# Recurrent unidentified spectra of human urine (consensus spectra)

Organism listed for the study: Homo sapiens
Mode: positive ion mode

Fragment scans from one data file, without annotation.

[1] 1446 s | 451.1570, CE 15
80.9481(9);96.9215(4);146.1906(4);291.3094(4);299.0888(4);
321.1393(4);384.7059(4);386.8015(5);406.3477(2);409.0521(3);
410.1297(5);427.7187(10);428.1410(100);428.1777(6);428.7202(6);
429.1386(4);446.1517(53);451.1569(36)

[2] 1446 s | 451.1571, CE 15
91.0175(3);119.0936(4);167.9719(3);174.8537(4);216.9080(3);
229.1785(4);231.9858(4);296.9848(4);304.7209(4);386.8036(5);
410.1323(12);427.7195(9);428.1408(100);428.7168(7);445.1955(4);
445.9540(4);446.1522(38);451.1573(36)

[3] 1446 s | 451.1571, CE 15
50.9542(4);54.0347(4);60.9666(4);80.9481(7);94.0126(5);
94.8566(4);227.1909(4);245.9953(4);282.9056(4);410.0098(8);
410.1302(12);411.4377(4);427.7185(14);428.1405(100);428.7191(8);
445.7313(4);446.1517(56);451.1566(33)

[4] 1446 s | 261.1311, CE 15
261.1309(100)

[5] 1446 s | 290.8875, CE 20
80.9480(4);82.9450(8);90.9768(8);105.0335(5);168.1020(100);
169.1055(9);175.0278(5);211.8817(4);230.9934(11);239.8768(6);
257.8869(4);260.9582(3);267.0586(16);267.8717(17);268.0616(3);
272.1282(5);285.8822(5);288.9644(6)

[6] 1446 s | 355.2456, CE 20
80.9479(1);89.0597(1);90.9767(1);91.0573(1);97.1011(1);
103.0755(4);185.0092(1);199.0732(1);243.0889(1);253.2505(1);
285.0099(2);290.8901(7);308.9001(35);313.9054(3);331.9161(13);
337.2547(1);349.9267(1);355.2455(100)

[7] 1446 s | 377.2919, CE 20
80.9477(3);90.9768(12);178.2262(3);195.1228(3);227.2006(100);
228.9983(11);312.9003(4);313.8964(6);335.9936(2);336.1873(5);
354.0031(3);354.8322(2);377.2867(3)

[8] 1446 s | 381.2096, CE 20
90.9766(2);338.1656(4);340.1811(100);340.2238(6);358.1925(8);
358.2347(15);376.2458(2);381.2077(11)

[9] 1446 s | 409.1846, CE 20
68.0050(1);80.9478(10);82.9451(5);107.9668(4);136.0479(3);
139.9482(2);169.1111(1);178.2271(5);215.7745(3);220.9338(4);
250.0284(3);255.2034(3);261.8533(2);327.1465(3);342.9547(2);
385.7994(3);409.1828(100)

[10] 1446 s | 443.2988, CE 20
90.9768(7);133.0014(2);158.9639(4);178.2275(3);216.8335(1);
216.8993(2);226.9515(3);227.8884(1);228.8619(2);228.9622(1);
238.9063(2);263.7034(1);265.2971(2);294.8914(1);306.8948(2);
335.0323(1);378.7687(2);443.2982(100)

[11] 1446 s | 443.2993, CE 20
76.0473(2);90.9767(2);123.9771(1);125.0104(2);147.0120(2);
158.9642(2);171.1073(1);258.8501(2);263.2940(1);264.3188(1);
277.8110(2);279.2469(1);325.6523(2);379.1819(2);431.5053(2);
443.2990(100)

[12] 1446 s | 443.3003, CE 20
90.9322(1);90.9768(2);103.9673(2);221.2602(1);234.8721(1);
242.0064(2);257.0301(2);305.7516(2);306.8956(2);344.9040(2);
441.2510(2);443.2991(100)
